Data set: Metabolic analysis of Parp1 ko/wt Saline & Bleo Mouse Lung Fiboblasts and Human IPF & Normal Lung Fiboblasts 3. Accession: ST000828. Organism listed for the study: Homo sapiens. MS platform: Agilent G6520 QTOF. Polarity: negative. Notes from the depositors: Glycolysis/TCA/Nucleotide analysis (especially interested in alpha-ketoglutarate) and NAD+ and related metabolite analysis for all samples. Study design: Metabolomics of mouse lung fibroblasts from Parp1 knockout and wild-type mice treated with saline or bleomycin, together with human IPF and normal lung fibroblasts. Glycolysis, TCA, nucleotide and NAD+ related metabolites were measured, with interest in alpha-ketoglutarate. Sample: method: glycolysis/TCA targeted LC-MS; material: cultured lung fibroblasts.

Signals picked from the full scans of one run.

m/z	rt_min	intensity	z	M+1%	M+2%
310.991	17.39	2.6e3	-	-	-
145.013	17.39	1.9e3	-	-	-
289.032	17.42	6.8e4	1	9	3
525.069	17.42	3.9e3	1	11	-
571.040	17.42	2.2e3	-	-	-
519.050	17.44	1.6e4	1	17	6
386.999	17.44	9.2e3	-	-	-
579.070	17.44	4.8e3	1	22	-
316.979	17.44	3.4e3	-	-	-
541.031	17.44	2.3e3	-	-	-
388.967	17.44	1.8e3	-	-	-
168.990	17.44	1.2e3	-	-	-
549.061	17.45	1.5e4	1	15	6
698.121	17.45	6.7e3	-	-	-
259.022	17.47	9.4e4	1	7	2
260.024	17.47	7.0e3	-	-	-
346.988	17.47	2.0e3	-	-	-
1074.186	17.47	1.8e3	1	49	-
356.988	17.49	1.3e4	1	10	10
199.000	17.49	4.1e3	-	-	-
1066.157	17.49	2.5e3	-	-	-
699.123	17.50	1.9e3	-	-	-
1096.165	17.50	1.2e3	1	53	-
784.148	17.52	1.5e5	1	32	8
391.569	17.52	1.3e4	2	39	-
528.052	17.52	3.2e3	-	-	-
904.095	17.52	1.4e3	1	41	-
128.034	17.54	1.5e3	-	-	-
787.154	17.55	2.9e3	1	16	-
255.088	17.57	3.6e3	-	-	-
807.127	17.57	3.4e3	1	29	-
174.939	17.57	1.9e3	-	-	-
332.056	17.59	1.3e3	-	-	-
782.131	17.62	3.7e3	1	38	-
529.059	17.62	2.1e3	1	26	-
174.944	17.62	1.4e3	-	-	-
664.115	17.64	1.3e5	1	25	6
252.913	17.64	2.9e3	-	-	-
806.119	17.65	1.1e4	-	-	-
686.097	17.65	9.7e3	1	24	8
331.554	17.65	4.3e3	-	-	-
288.949	17.65	3.0e3	-	-	-
455.095	17.65	2.4e3	-	-	-
314.963	17.69	3.6e3	1	20	-
134.046	17.69	1.8e3	-	-	-
346.054	17.72	1.5e4	1	14	-
121.029	17.72	1.8e3	-	-	-
984.009	17.72	1.2e3	-	-	-
165.019	17.77	2.1e3	-	-	-
384.964	17.77	2.0e3	-	-	-
121.031	17.79	2.6e3	-	-	-
959.975	17.79	1.6e3	-	-	-
207.069	17.84	3.0e3	-	-	-
112.937	17.90	2.4e3	-	-	-
384.966	17.95	1.3e3	-	-	-
194.907	17.97	1.6e3	-	-	-
252.924	17.97	1.3e3	-	-	-
174.948	18.00	5.8e3	-	-	-
312.895	18.00	1.9e3	-	-	-
234.915	18.02	2.8e3	1	21	-
217.002	18.07	3.0e3	-	-	-
194.904	18.10	2.4e3	-	-	-
234.920	18.17	1.8e3	-	-	-
312.902	18.18	1.4e3	-	-	-
286.911	18.22	3.7e3	1	16	54
232.924	18.23	5.7e3	-	-	-
312.907	18.27	1.3e3	-	-	-
336.897	18.28	1.3e3	-	-	-
210.931	18.37	3.0e3	-	-	-
350.859	18.37	1.8e3	-	-	-
288.909	18.37	1.6e3	-	-	-
350.857	18.38	2.3e3	1	32	-
196.904	18.38	2.3e3	-	-	-
134.894	18.40	1.2e4	-	-	-
272.882	18.40	9.3e3	-	-	-
136.891	18.40	3.8e3	-	-	-
116.928	18.40	3.4e3	-	-	-
176.895	18.40	3.3e3	-	-	-
273.881	18.40	2.1e3	-	-	-
194.905	18.42	2.5e4	-	-	-
136.933	18.42	1.4e3	-	-	-
289.030	18.43	1.5e3	-	-	-
274.880	18.43	1.3e3	-	-	-
135.894	18.45	1.5e3	-	-	-
192.911	18.45	1.4e3	-	-	-
195.905	18.48	4.3e3	-	-	-
274.883	18.50	1.3e3	-	-	-
420.007	18.63	5.6e3	1	18	46
747.089	18.63	4.0e3	-	-	-
362.049	18.65	1.9e5	1	13	2
384.031	18.65	7.3e3	1	15	-
725.106	18.66	1.5e4	1	28	9
440.026	18.66	6.3e3	1	22	-
466.022	18.66	1.2e3	-	-	-
518.003	18.68	2.8e3	1	26	21
441.998	18.68	1.3e3	-	-	-
558.062	18.70	1.3e3	-	-	-
173.957	18.83	1.4e3	-	-	-
229.013	18.86	1.5e3	-	-	-
691.974	18.90	1.3e3	-	-	-
119.135	18.90	1.2e3	-	-	-
234.920	18.90	1.2e3	-	-	-
208.933	18.91	7.3e3	-	-	-
984.004	18.91	1.4e3	-	-	-
286.911	18.93	4.0e3	1	16	46
517.033	18.93	2.6e3	-	-	-
247.041	18.93	2.1e3	-	-	-
336.897	18.93	1.8e3	-	-	-
258.920	18.95	2.2e3	-	-	-
232.924	18.96	6.0e3	-	-	-
249.027	18.98	1.3e3	-	-	-
312.906	19.00	1.5e3	-	-	-
343.071	19.01	4.6e3	1	25	-
518.033	19.01	1.3e3	-	-	-
517.036	19.03	3.9e3	-	-	-
595.015	19.03	1.4e3	-	-	-
249.031	19.04	1.3e3	-	-	-
177.038	19.06	1.3e3	-	-	-
558.059	19.08	1.2e3	-	-	-
430.968	19.09	1.8e3	-	-	-
438.958	19.09	1.2e3	-	-	-
316.972	19.11	7.2e3	1	13	-
456.966	19.11	2.3e3	-	-	-
360.978	19.11	2.1e3	-	-	-
394.950	19.11	1.5e3	-	-	-
157.121	19.11	1.4e3	-	-	-
552.043	19.13	2.3e3	1	42	-
352.992	19.13	1.9e3	-	-	-
177.040	19.13	1.9e3	-	-	-
296.998	19.14	1.1e4	-	-	-
372.969	19.14	4.6e3	-	-	-
257.006	19.14	2.0e3	-	-	-
574.986	19.14	1.5e3	-	-	-
275.016	19.16	1.4e5	1	8	3
573.022	19.16	3.2e3	1	19	-
374.965	19.16	1.2e3	-	-	-
551.039	19.18	1.5e4	-	-	-
378.989	19.18	3.7e3	-	-	-
303.008	19.18	2.1e3	-	-	-
301.012	19.24	3.1e3	-	-	-
984.004	19.24	1.4e3	-	-	-
303.012	19.26	2.3e3	-	-	-
134.039	19.26	1.5e3	-	-	-
197.039	19.29	3.6e4	-	-	-
116.025	19.29	4.7e3	-	-	-
245.005	19.29	1.7e3	-	-	-
1018.090	19.31	7.0e3	1	39	11
784.147	19.31	3.9e3	1	36	-
397.050	19.31	1.6e3	-	-	-
295.995	19.33	1.5e3	-	-	-
111.008	19.34	4.3e3	-	-	-
391.031	19.36	1.9e4	1	18	-
390.035	19.36	5.0e3	-	-	-
147.029	19.36	3.7e3	-	-	-
213.002	19.36	1.7e3	-	-	-
154.997	19.38	4.6e3	1	9	-
293.996	19.38	2.6e3	-	-	-
191.019	19.39	2.2e5	1	7	2
173.008	19.39	2.6e4	1	7	-
764.047	19.39	1.1e4	1	30	9
294.992	19.39	9.1e3	-	-	-
309.505	19.39	8.1e3	2	20	-
214.996	19.39	2.4e3	-	-	-
742.066	19.41	1.5e5	1	25	7
129.019	19.41	6.3e3	-	-	-
117.018	19.41	6.1e3	1	6	-
85.029	19.41	1.8e3	-	-	-
753.054	19.43	1.6e3	2	73	-
755.982	19.43	1.3e3	-	-	-
620.018	19.44	3.8e4	1	20	6
73.029	19.44	1.3e3	-	-	-
484.962	19.44	1.2e3	-	-	-
461.008	19.51	2.1e3	-	-	-
928.058	19.53	2.1e4	1	31	11
377.011	19.53	5.9e3	-	-	-
950.040	19.53	3.7e3	1	35	-
157.122	19.54	1.6e3	-	-	-
384.997	19.59	7.1e3	1	11	-
400.964	19.59	1.4e3	-	-	-
384.002	19.61	1.9e3	-	-	-
96.969	19.62	4.2e3	-	-	-
206.967	19.64	9.8e3	-	-	-
578.951	19.64	3.7e3	1	15	-
392.958	19.66	8.5e3	1	9	-
184.985	19.67	1.7e5	1	4	2
370.977	19.67	1.1e5	1	8	-
207.069	19.67	3.3e3	-	-	-
456.937	19.67	1.3e3	-	-	-
394.923	19.71	3.1e4	1	12	-
226.941	19.71	1.5e4	1	10	8
378.964	19.71	5.0e3	1	11	-
174.952	19.71	1.7e3	-	-	-
377.968	19.71	1.4e3	-	-	-
472.900	19.72	3.7e3	1	19	14
340.961	19.74	4.2e3	-	-	-
284.911	19.74	2.3e3	-	-	-
288.959	19.76	3.9e3	1	17	-
396.924	19.76	2.2e3	-	-	-
364.912	19.76	2.0e3	-	-	-
262.962	19.77	3.7e3	1	13	-
366.935	19.77	2.7e3	-	-	-
454.891	19.81	2.1e3	-	-	-
352.967	19.82	1.9e4	1	8	4
174.950	19.82	2.3e3	-	-	-
358.902	19.82	1.2e3	-	-	-
376.912	19.84	1.0e4	1	17	-
264.950	19.84	1.8e3	-	-	-
245.953	19.92	1.6e3	-	-	-
395.924	19.92	1.5e3	-	-	-
362.048	19.92	1.2e3	-	-	-
246.943	19.94	3.8e3	-	-	-
78.959	19.96	1.6e4	-	-	-
156.936	19.96	4.9e3	-	-	-
128.035	19.96	1.2e3	-	-	-
166.974	19.97	4.7e4	1	5	2
148.964	19.97	8.1e3	1	6	-
335.959	19.97	2.7e3	-	-	-
258.920	19.99	1.8e3	-	-	-
244.951	20.01	1.5e4	-	-	-
400.907	20.01	1.5e3	-	-	-
334.956	20.02	2.7e4	-	-	-
436.879	20.04	2.7e3	-	-	-
594.000	20.06	2.2e3	-	-	-
449.004	20.14	1.6e3	-	-	-
158.925	20.14	1.4e3	-	-	-
853.048	20.17	7.3e3	1	31	9
322.929	20.17	7.2e3	1	15	12
234.915	20.17	1.8e3	-	-	-
875.030	20.17	1.6e3	1	31	-
612.015	20.17	1.2e3	-	-	-
441.038	20.19	5.7e3	-	-	-
400.905	20.19	2.0e3	1	26	-
485.980	20.19	1.4e3	1	22	-
426.021	20.21	1.9e5	1	12	3
448.002	20.21	9.9e3	-	-	-
346.054	20.21	1.8e3	-	-	-
483.978	20.21	1.8e3	-	-	-
503.997	20.22	7.6e3	1	18	13
440.037	20.22	1.6e3	-	-	-
581.968	20.29	1.7e3	-	-	-
173.004	20.30	3.0e3	-	-	-
294.993	20.32	3.3e3	-	-	-
372.969	20.34	2.8e3	-	-	-
258.920	20.39	3.1e3	-	-	-
312.906	20.42	1.6e3	-	-	-
959.975	20.45	1.6e3	-	-	-
208.933	20.47	5.9e3	1	13	-
247.040	20.47	1.5e3	-	-	-
232.924	20.49	5.4e3	-	-	-
173.000	20.49	2.4e3	-	-	-
286.911	20.50	3.1e3	-	-	-
288.909	20.50	1.5e3	-	-	-
233.923	20.50	1.4e3	-	-	-
210.931	20.55	2.5e3	-	-	-
330.917	20.57	1.6e3	-	-	-
192.020	20.57	1.2e3	-	-	-
173.957	20.60	1.3e3	-	-	-
367.016	20.62	1.4e3	-	-	-
226.941	20.67	2.8e3	-	-	-
174.954	20.67	1.8e3	-	-	-
338.988	20.69	8.2e4	1	7	-
360.969	20.69	6.8e3	1	9	-
398.954	20.69	4.4e3	1	19	-
458.921	20.70	1.9e3	-	-	-
174.951	20.70	1.7e3	-	-	-
96.969	20.72	1.5e3	-	-	-
418.920	20.72	1.3e3	-	-	-
194.906	20.75	3.3e3	-	-	-
275.016	20.75	1.3e3	-	-	-
366.935	20.79	1.7e3	-	-	-
340.938	20.79	1.4e3	-	-	-
850.118	20.80	2.5e3	1	37	-
424.559	20.80	1.9e3	-	-	-
197.041	20.80	1.7e3	-	-	-
673.062	20.93	1.7e3	1	35	-
519.990	20.93	1.3e3	-	-	-
415.045	20.95	1.8e3	-	-	-
442.015	20.97	2.8e4	1	15	4
830.098	20.97	1.0e4	-	-	-
832.069	20.97	5.8e3	-	-	-
472.526	20.97	2.6e3	-	-	-
792.103	20.97	1.6e3	-	-	-
399.094	20.97	1.2e3	-	-	-
808.117	20.98	1.9e5	1	27	11
403.554	20.98	1.2e5	2	29	-
511.514	20.98	2.1e3	2	44	-
851.082	20.98	1.5e3	-	-	-
408.013	20.98	1.2e3	-	-	-
388.545	21.00	4.5e3	-	-	-
852.078	21.00	1.7e3	-	-	-
320.020	21.00	1.2e3	-	-	-
831.100	21.02	3.7e3	-	-	-
778.102	21.02	3.7e3	1	30	-
728.148	21.02	2.5e3	1	28	15
910.037	21.02	1.5e3	1	43	-
336.027	21.02	1.4e3	-	-	-
408.018	21.02	1.4e3	-	-	-
134.047	21.03	4.8e3	-	-	-
850.077	21.03	3.8e3	-	-	-
760.077	21.03	2.4e3	-	-	-
758.057	21.03	1.6e3	-	-	-
463.997	21.03	1.4e3	-	-	-
473.026	21.03	1.4e3	-	-	-
984.005	21.03	1.2e3	-	-	-
433.538	21.05	5.8e3	1	18	-
780.027	21.05	1.3e3	-	-	-
387.549	21.07	2.6e4	2	30	-
414.545	21.07	4.4e3	-	-	-
380.542	21.07	4.4e3	1	12	-
833.070	21.07	2.4e3	1	50	-
928.049	21.07	1.5e3	-	-	-
776.107	21.08	3.5e4	1	27	-
798.088	21.08	4.6e3	-	-	-
434.040	21.10	2.1e3	2	56	-
799.089	21.13	1.5e3	-	-	-
638.025	21.13	1.3e3	-	-	-
744.081	21.15	2.7e4	1	27	10
398.540	21.15	1.7e3	-	-	-
768.102	21.18	1.4e3	-	-	-
383.050	21.22	2.4e3	-	-	-
766.101	21.25	1.0e4	1	29	-
382.547	21.28	8.1e3	2	30	-
354.956	21.30	1.3e3	-	-	-
371.536	21.32	1.4e4	2	28	-
247.041	21.33	1.7e3	-	-	-
908.045	21.33	1.5e3	-	-	-
414.539	21.40	1.6e3	1	26	-
474.839	21.41	1.3e3	-	-	-
136.935	21.46	1.7e3	-	-	-
184.984	21.48	6.6e3	-	-	-
272.883	21.48	1.3e3	-	-	-
194.907	21.50	2.1e3	-	-	-
286.911	21.53	3.5e3	-	-	-
638.028	21.60	1.9e3	-	-	-
372.968	21.63	1.3e3	-	-	-
194.906	21.66	2.7e3	-	-	-
366.935	21.76	1.3e3	-	-	-
587.974	21.78	2.4e3	-	-	-
134.046	21.78	1.5e3	-	-	-
527.964	21.80	1.0e4	1	20	11
547.944	21.80	1.9e3	-	-	-
565.948	21.80	1.9e3	-	-	-
234.918	21.80	1.6e3	-	-	-
448.000	21.80	1.5e3	-	-	-
263.474	21.83	1.5e3	-	-	-
505.987	21.85	9.5e4	1	13	-
406.541	21.85	4.7e3	2	30	-
426.020	21.86	1.5e4	1	15	-
226.942	21.86	1.5e3	-	-	-
292.889	21.86	1.5e3	-	-	-
516.019	21.88	1.4e3	-	-	-
173.957	21.93	1.8e3	-	-	-
1040.037	21.95	4.8e4	1	32	6
120.038	21.95	5.0e3	-	-	-
896.014	21.95	2.3e3	-	-	-
827.984	21.95	1.9e3	-	-	-
605.994	21.95	1.8e3	-	-	-
880.020	21.96	1.6e4	1	19	-
217.002	21.99	2.8e3	-	-	-
807.988	22.03	1.9e3	-	-	-
959.977	22.11	1.7e3	-	-	-
984.001	22.11	1.6e3	-	-	-
857.974	22.11	1.4e3	-	-	-
272.882	22.18	1.6e3	-	-	-
191.021	22.19	2.7e3	-	-	-
234.920	22.28	1.5e3	-	-	-
233.923	22.33	1.6e3	-	-	-
314.905	22.33	1.2e3	-	-	-
247.040	22.38	2.1e3	-	-	-
288.911	22.38	1.8e3	-	-	-
581.946	22.59	2.9e3	1	22	-
234.917	22.61	1.6e3	-	-	-
532.965	22.62	2.1e3	2	38	-
603.965	22.62	1.6e3	-	-	-
521.981	22.64	7.4e4	1	14	4
543.958	22.64	9.7e3	1	25	11
271.472	22.64	1.6e3	2	43	-
559.930	22.64	1.4e3	-	-	-
442.015	22.66	1.4e4	1	17	5
463.989	22.67	2.2e3	1	26	-
184.984	22.67	1.5e3	-	-	-
354.954	22.69	2.4e3	-	-	-
174.954	22.69	2.4e3	-	-	-
217.002	22.72	3.1e3	-	-	-
984.002	22.72	1.2e3	-	-	-
324.944	22.77	1.4e3	-	-	-
292.889	22.81	1.4e3	-	-	-
198.999	22.94	1.5e3	-	-	-
780.026	23.04	1.4e3	-	-	-
314.905	23.09	1.5e3	-	-	-
259.920	23.16	1.3e3	-	-	-
288.908	23.20	2.2e3	-	-	-
194.906	23.20	1.3e3	-	-	-
440.869	23.24	1.2e3	-	-	-
292.894	23.24	1.2e3	-	-	-
234.920	23.30	1.7e3	-	-	-
276.930	23.32	1.2e3	-	-	-
807.989	23.35	1.6e3	-	-	-
314.906	23.39	1.5e3	-	-	-
174.956	23.45	2.1e3	-	-	-
